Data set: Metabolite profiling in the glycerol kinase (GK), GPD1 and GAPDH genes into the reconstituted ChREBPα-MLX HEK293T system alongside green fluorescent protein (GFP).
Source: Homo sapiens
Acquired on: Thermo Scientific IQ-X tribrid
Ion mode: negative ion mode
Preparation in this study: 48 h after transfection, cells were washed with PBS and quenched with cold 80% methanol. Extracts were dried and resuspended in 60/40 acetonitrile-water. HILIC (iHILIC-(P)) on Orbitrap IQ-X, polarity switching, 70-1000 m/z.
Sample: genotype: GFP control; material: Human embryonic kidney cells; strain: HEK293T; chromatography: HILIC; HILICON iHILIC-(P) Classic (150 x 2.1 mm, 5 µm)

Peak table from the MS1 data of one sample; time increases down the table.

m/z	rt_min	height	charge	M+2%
157.025	6.49	4.1e4	-	-
156.030	6.49	4.0e4	-	-
166.009	6.49	4.0e4	-	-
123.056	6.49	4.0e4	-	-
170.082	6.49	3.9e4	-	-
255.996	6.49	3.8e4	-	-
130.039	6.49	3.7e4	-	-
115.004	6.49	3.5e4	-	-
72.993	6.49	3.2e4	-	-
256.076	6.49	3.1e4	-	-
332.092	6.49	3.1e4	-	-
199.055	6.49	3.0e4	-	-
202.072	6.49	2.9e4	-	-
383.122	6.49	2.9e4	-	-
99.926	6.49	2.9e4	-	-
145.025	6.49	2.8e4	-	-
222.077	6.49	2.6e4	-	-
185.093	6.49	2.5e4	-	-
184.061	6.49	2.4e4	-	-
275.054	6.49	2.4e4	-	-
187.072	6.49	2.3e4	-	-
153.030	6.49	2.2e4	-	-
200.057	6.49	1.9e4	-	-
100.004	6.49	1.9e4	-	-
265.032	6.49	1.9e4	-	-
141.031	6.49	1.7e4	-	-
143.046	6.49	1.7e4	-	-
285.120	6.49	1.6e4	-	-
162.839	6.49	1.5e4	-	-
142.026	6.49	1.5e4	-	-
259.082	6.49	1.4e4	-	-
230.103	6.49	1.4e4	-	-
309.171	6.49	1.4e4	-	-
359.157	6.49	1.3e4	-	-
187.109	6.51	1.4e5	-	-
88.004	6.51	1.2e5	-	-
188.068	6.51	9.1e4	-	-
201.077	6.51	9.0e4	-	-
163.040	6.51	9.0e4	-	-
207.068	6.51	6.0e4	-	-
238.025	6.51	5.9e4	-	-
85.004	6.51	5.7e4	-	-
204.055	6.51	5.3e4	-	-
187.061	6.51	5.3e4	-	-
71.014	6.51	5.2e4	-	-
120.012	6.51	5.0e4	-	-
100.040	6.51	4.9e4	-	-
171.006	6.51	4.7e4	-	-
170.833	6.51	4.6e4	-	-
99.009	6.51	3.6e4	-	-
289.070	6.51	3.6e4	-	-
203.092	6.51	3.3e4	-	-
189.077	6.51	3.3e4	-	-
315.120	6.51	3.1e4	-	-
261.109	6.51	3.1e4	-	-
84.009	6.51	3.1e4	-	-
135.895	6.51	3.0e4	-	-
119.050	6.51	2.8e4	-	-
168.836	6.51	2.7e4	-	-
213.088	6.51	2.7e4	-	-
240.022	6.51	2.6e4	-	-
113.036	6.51	2.6e4	-	-
138.020	6.51	2.5e4	-	-
141.980	6.51	2.2e4	-	-
318.976	6.51	2.0e4	-	-
199.061	6.51	1.9e4	-	-
171.066	6.51	1.8e4	-	-
229.072	6.51	1.7e4	-	-
231.087	6.51	1.7e4	-	-
170.997	6.51	1.6e4	-	-
304.062	6.51	1.5e4	-	-
302.136	6.51	1.5e4	-	-
267.072	6.51	1.3e4	-	-
355.105	6.53	1.9e5	1	-
285.045	6.53	1.1e5	-	-
136.892	6.53	9.5e4	-	-
325.095	6.53	5.5e4	-	-
354.109	6.53	4.7e4	-	-
93.034	6.53	3.8e4	-	-
369.121	6.53	3.6e4	-	-
74.962	6.53	2.8e4	-	-
284.049	6.53	2.8e4	-	-
219.087	6.53	2.7e4	-	-
122.025	6.53	2.0e4	-	-
195.811	6.53	1.8e4	-	-
206.050	6.53	1.7e4	-	-
259.105	6.53	1.7e4	-	-
132.900	6.53	1.3e4	-	-
229.065	6.56	7.5e4	-	-
341.171	6.56	6.4e4	-	-
279.089	6.56	2.3e4	-	-
131.046	6.58	1.9e5	-	-
157.062	6.58	1.8e5	1	-
74.025	6.58	1.8e5	-	-
91.029	6.58	1.2e5	-	-
222.098	6.58	1.2e5	-	-
114.902	6.58	1.2e5	-	-
164.071	6.58	1.1e5	1	-
73.029	6.58	1.1e5	-	-
126.905	6.58	9.0e4	-	-
129.019	6.58	7.7e4	-	-
203.054	6.58	7.0e4	-	-
271.103	6.58	7.0e4	1	-
112.040	6.58	6.2e4	-	-
103.040	6.58	5.3e4	-	-
211.083	6.58	5.1e4	-	-
219.027	6.58	5.0e4	-	-
116.900	6.58	4.6e4	-	-
228.051	6.58	4.3e4	-	-
281.027	6.58	3.7e4	-	-
239.030	6.58	3.5e4	-	-
203.103	6.58	3.4e4	-	-
123.902	6.58	3.1e4	-	-
148.044	6.58	3.1e4	-	-
250.129	6.58	3.0e4	-	-
199.001	6.58	3.0e4	-	-
160.098	6.58	2.6e4	-	-
139.897	6.58	2.4e4	-	-
259.059	6.58	2.0e4	-	-
151.061	6.58	1.9e4	-	-
91.040	6.58	1.7e4	-	-
118.897	6.58	1.6e4	-	-
249.055	6.58	1.3e4	-	-
163.061	6.61	4.9e4	-	-
166.975	6.61	2.5e4	-	-
206.103	6.61	1.3e4	-	-
130.051	6.63	1.5e5	1	-
250.093	6.63	1.1e5	-	-
261.055	6.63	7.2e4	-	-
159.066	6.63	7.1e4	-	-
164.038	6.63	3.8e4	-	-
211.001	6.66	1.9e5	-	-
290.088	6.66	1.6e5	1	-
617.204	6.66	7.5e4	-	-
216.051	6.66	7.2e4	-	-
170.046	6.66	4.8e4	-	-
354.109	6.66	3.6e4	-	-
144.103	6.66	2.7e4	-	-
127.040	6.66	2.3e4	-	-
233.067	6.66	2.0e4	-	-
236.077	6.66	1.9e4	-	-
369.084	6.66	1.9e4	-	-
172.061	6.66	1.5e4	-	-
366.121	6.66	1.4e4	-	-
205.071	6.68	2.0e5	1	-
355.105	6.68	1.4e5	1	-
445.157	6.68	5.0e4	-	-
498.163	6.68	4.7e4	-	-
248.973	6.68	4.5e4	-	-
143.071	6.68	3.7e4	-	-
156.066	6.68	2.2e4	-	-
470.168	6.68	1.9e4	-	-
330.080	6.68	1.7e4	-	-
279.048	6.68	1.6e4	-	-
346.054	6.68	1.5e4	-	-
320.092	6.71	1.7e5	1	-
321.049	6.71	1.1e5	1	-
202.083	6.71	3.8e4	-	-
201.040	6.71	3.4e4	-	-
281.027	6.71	3.4e4	-	-
251.070	6.71	1.9e4	-	-
279.011	6.71	1.7e4	-	-
160.949	6.71	1.5e4	-	-
174.023	6.73	1.4e5	1	-
140.035	6.73	9.4e4	-	-
253.093	6.73	7.0e4	-	-
230.013	6.73	6.9e4	-	-
369.098	6.73	4.5e4	-	-
248.023	6.73	3.1e4	-	-
140.996	6.73	3.0e4	-	-
217.083	6.73	2.7e4	-	-
191.056	6.73	2.2e4	-	-
199.072	6.73	2.1e4	-	-
130.033	6.73	1.6e4	-	-
429.142	6.73	1.3e4	-	-
175.061	6.76	1.1e5	-	-
161.057	6.76	1.0e5	-	-
116.959	6.76	6.2e4	-	-
409.185	6.76	5.3e4	1	32
166.054	6.76	4.8e4	-	-
289.069	6.76	3.4e4	-	-
358.125	6.76	1.8e4	-	-
170.833	6.76	1.7e4	-	-
259.093	6.76	1.6e4	-	-
173.093	6.78	1.7e5	1	-
208.934	6.78	3.8e4	-	-
116.928	6.78	2.4e4	-	-
330.061	6.78	2.0e4	-	-
210.931	6.78	1.6e4	-	-
231.098	6.81	1.7e5	1	-
161.045	6.81	1.5e5	1	-
267.065	6.81	1.1e5	1	-
115.040	6.81	6.5e4	-	-
203.056	6.81	6.5e4	-	-
275.054	6.81	4.8e4	1	34
172.958	6.81	3.9e4	-	-
194.906	6.81	3.7e4	-	-
223.025	6.81	3.6e4	-	-
162.023	6.81	3.2e4	-	-
117.056	6.81	2.8e4	-	-
